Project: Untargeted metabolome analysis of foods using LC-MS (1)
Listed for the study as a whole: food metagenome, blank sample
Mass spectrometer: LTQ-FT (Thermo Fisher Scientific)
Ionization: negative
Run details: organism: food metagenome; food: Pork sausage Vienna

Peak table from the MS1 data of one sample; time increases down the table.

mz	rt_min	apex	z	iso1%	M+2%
552.461	68.43	2.6e3	-	-	-
329.234	68.47	7.0e3	1	21	-
613.834	68.47	3.3e3	-	-	-
1348.941	68.47	2.9e3	-	-	-
536.099	68.47	2.8e3	-	-	-
482.104	68.47	2.8e3	-	-	-
1203.551	68.51	5.9e3	1	70	-
1127.651	68.51	5.0e3	-	-	-
1354.017	68.51	2.9e3	-	-	-
327.218	68.55	4.1e3	-	-	-
599.294	68.63	4.1e3	-	-	-
540.367	68.67	7.9e3	-	-	-
407.280	68.71	2.2e4	1	30	-
453.286	68.71	1.2e4	1	29	-
1201.656	68.71	4.9e3	-	-	-
785.267	68.71	3.9e3	1	55	-
289.184	68.71	2.9e3	-	-	-
119.866	68.74	4.2e3	-	-	-
690.559	68.74	2.9e3	-	-	-
599.308	68.86	1.0e4	-	-	-
729.278	68.86	4.1e3	-	-	-
599.336	68.90	5.6e3	-	-	-
119.866	68.90	4.2e3	-	-	-
1200.653	69.03	1.3e4	-	-	-
667.308	69.03	6.4e3	-	-	-
629.262	69.12	1.1e4	1	39	-
657.279	69.12	4.2e3	-	-	-
1222.635	69.12	4.2e3	-	-	-
1199.650	69.16	2.2e4	-	-	-
599.340	69.19	3.8e3	-	-	-
783.288	69.19	2.9e3	-	-	-
602.328	69.23	1.0e4	-	-	-
1221.632	69.23	4.4e3	-	-	-
613.255	69.27	8.8e3	1	38	-
599.345	69.31	3.4e3	-	-	-
1343.901	69.39	3.3e3	-	-	-
484.328	69.57	4.2e3	1	33	-
699.245	69.57	3.3e3	1	26	-
597.236	69.60	1.1e4	1	35	15
487.329	69.60	3.7e3	1	31	-
289.184	69.68	3.2e3	-	-	-
613.800	69.72	2.6e3	-	-	-
600.308	69.76	4.2e3	-	-	-
690.530	69.76	2.6e3	-	-	-
611.251	70.01	6.3e3	1	47	-
119.866	70.01	2.8e3	-	-	-
448.307	70.12	1.3e4	1	26	-
600.310	70.26	2.8e3	-	-	-
852.507	70.39	6.1e3	-	-	-
641.352	70.55	3.1e3	-	-	-
548.302	70.59	7.0e3	1	43	-
289.184	70.63	7.3e3	1	15	-
941.436	70.72	2.9e3	-	-	-
493.130	70.76	3.0e3	-	-	-
629.262	70.81	3.4e4	1	35	6
923.358	70.81	4.0e3	-	-	-
1181.568	70.85	1.9e4	1	74	26
1211.510	70.85	1.5e4	1	64	30
537.251	70.85	1.4e4	1	40	-
1217.406	70.85	6.1e3	1	68	30
635.160	70.85	6.1e3	1	49	27
493.261	70.85	5.0e3	1	32	-
1165.449	70.85	3.4e3	1	39	-
1223.420	70.85	2.6e3	1	102	-
1163.442	70.89	1.2e4	-	-	-
603.223	70.89	1.1e4	1	37	-
1185.471	70.89	1.1e4	1	79	25
1201.438	70.89	7.4e3	1	78	43
619.196	70.89	4.0e3	1	38	-
1203.550	70.89	2.9e3	1	98	-
682.350	70.93	3.8e3	1	46	-
599.302	71.09	3.2e3	-	-	-
597.235	71.23	1.3e4	1	36	6
448.307	71.32	2.3e4	1	28	-
599.308	71.36	3.5e3	-	-	-
460.328	71.41	4.1e3	1	31	-
341.109	71.41	3.9e3	-	-	-
500.278	71.59	9.5e3	1	29	-
327.135	71.59	7.9e3	1	23	-
611.251	71.64	9.1e3	1	32	9
463.329	71.87	9.6e3	1	28	-
476.183	72.05	5.6e3	1	32	-
491.134	72.05	3.5e3	-	-	-
657.383	72.10	2.9e3	-	-	-
853.511	72.14	3.0e3	-	-	-
1058.433	72.19	4.8e3	1	70	27
643.278	72.19	2.8e3	1	42	-
1185.470	72.23	1.6e4	1	71	32
537.251	72.23	1.4e4	1	33	-
1201.437	72.23	1.3e4	1	53	30
1217.407	72.23	6.2e3	1	66	55
619.196	72.23	5.1e3	1	34	-
493.261	72.23	4.2e3	-	-	-
1181.569	72.23	3.8e3	1	83	39
1223.418	72.23	2.7e3	-	-	-
603.223	72.28	1.3e4	1	36	-
1164.443	72.28	1.2e4	1	40	-
454.153	72.28	3.0e3	-	-	-
1163.539	72.28	2.8e3	-	-	-
490.130	72.32	1.8e4	-	-	-
